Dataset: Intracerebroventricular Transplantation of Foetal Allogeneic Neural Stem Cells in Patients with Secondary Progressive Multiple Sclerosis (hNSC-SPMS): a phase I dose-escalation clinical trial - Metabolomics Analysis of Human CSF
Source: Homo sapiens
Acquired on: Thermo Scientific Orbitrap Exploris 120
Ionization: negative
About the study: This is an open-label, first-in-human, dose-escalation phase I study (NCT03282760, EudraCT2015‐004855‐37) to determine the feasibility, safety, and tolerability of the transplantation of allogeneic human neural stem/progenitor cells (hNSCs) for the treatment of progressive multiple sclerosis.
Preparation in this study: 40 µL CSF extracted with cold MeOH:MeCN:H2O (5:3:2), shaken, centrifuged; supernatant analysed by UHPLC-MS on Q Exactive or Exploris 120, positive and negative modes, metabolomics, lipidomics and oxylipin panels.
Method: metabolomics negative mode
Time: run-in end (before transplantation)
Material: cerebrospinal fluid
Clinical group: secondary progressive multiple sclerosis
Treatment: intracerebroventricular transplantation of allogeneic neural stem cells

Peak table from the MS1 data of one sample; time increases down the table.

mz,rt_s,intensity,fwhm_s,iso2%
126.9051,88,1.0e5,4,-
157.0871,88,1.0e5,44,-
98.0248,88,1.5e5,5,-
177.9682,90,1.5e5,3,-
115.0765,94,8.8e4,52,-
98.0248,95,1.6e5,7,-
126.9647,96,4.3e5,6,-
124.0404,96,7.7e4,6,-
160.9768,98,6.8e4,28,-
116.9725,101,8.9e4,3,-
74.0248,101,1.6e5,25,-
126.9647,101,4.3e5,3,-
84.9907,102,9.2e4,18,-
98.0248,103,1.6e5,8,-
188.0132,103,1.5e5,37,-
102.9569,103,1.3e5,20,-
117.9287,104,1.9e5,5,-
269.0130,104,2.2e5,37,-
254.9973,105,1.8e5,9,-
102.9568,105,1.5e5,7,-
240.9816,105,1.1e5,8,-
284.9906,105,6.4e4,9,-
177.9682,105,2.4e5,16,-
158.9786,105,2.3e5,12,-
134.0473,105,1.6e5,3,-
172.9942,105,1.1e6,37,17
221.9580,105,2.1e5,28,-
202.9874,105,9.8e5,15,-
189.0074,105,4.1e5,37,-
188.0107,105,3.7e5,38,-
236.9713,105,3.0e5,49,-
277.0597,105,8.5e4,1,-
207.9423,105,6.0e4,10,-
126.9647,106,4.5e5,4,-
247.1187,106,1.4e5,1,-
238.1061,106,8.4e4,1,-
217.0030,106,1.2e6,18,-
173.9950,106,1.5e5,36,-
174.9545,106,1.2e5,49,-
176.9703,106,7.4e4,44,-
211.0836,106,6.3e4,1,-
298.1148,106,6.1e4,1,-
271.0701,106,1.4e5,1,-
151.0432,106,1.3e5,2,-
174.9563,106,6.9e4,6,-
160.9390,106,6.2e4,15,-
122.0248,106,5.9e4,56,-
375.1660,107,9.3e4,1,-
106.0411,107,7.0e4,4,-
234.9758,107,8.1e5,48,-
235.9737,107,5.8e5,44,-
188.9718,107,4.4e5,11,-
126.9051,107,2.0e5,7,-
85.0295,107,1.9e5,1,-
203.9907,107,6.6e4,8,-
199.0976,107,6.5e4,10,-
220.9602,107,1.8e5,46,-
165.8373,107,1.2e5,2,-
163.8403,107,9.6e4,2,-
143.0714,107,9.0e4,29,-
222.9556,107,7.5e4,45,-
185.0278,107,7.2e4,1,-
261.1344,107,2.3e5,1,-
177.9682,107,2.2e5,4,-
180.0545,107,9.5e4,1,-
264.0350,107,8.3e4,1,-
176.9501,107,6.6e4,16,-
309.1015,107,6.3e4,1,-
157.0870,108,4.0e5,2,-
207.0121,108,1.8e5,1,-
171.0483,108,1.3e5,2,-
360.2392,108,1.0e5,1,-
167.0202,108,9.0e5,1,-
178.0669,108,2.6e5,1,-
213.0256,108,1.8e5,1,-
227.0413,108,1.5e5,1,-
149.0096,108,1.1e5,1,-
168.0197,108,8.9e4,1,-
182.0095,108,7.6e4,1,-
168.9894,108,8.4e5,1,-
212.9792,108,3.8e5,1,-
159.1027,108,3.3e5,1,-
185.0747,108,2.9e5,1,-
169.0870,108,1.6e5,2,-
183.0047,108,1.1e5,1,-
221.0819,108,1.2e6,1,-
183.1027,108,3.9e5,1,-
215.1289,108,3.3e5,1,-
165.0557,108,1.7e5,1,-
287.1500,108,1.5e5,1,-
275.1500,108,1.0e5,2,-
403.1974,108,7.4e4,1,-
214.1449,109,4.3e5,1,-
192.0826,109,2.6e5,1,-
203.1289,109,5.9e4,2,-
417.2131,109,2.6e5,1,-
205.0722,109,1.3e5,1,-
239.1288,109,1.1e5,2,-
257.1394,109,9.2e4,5,-
199.0904,109,9.2e4,1,-
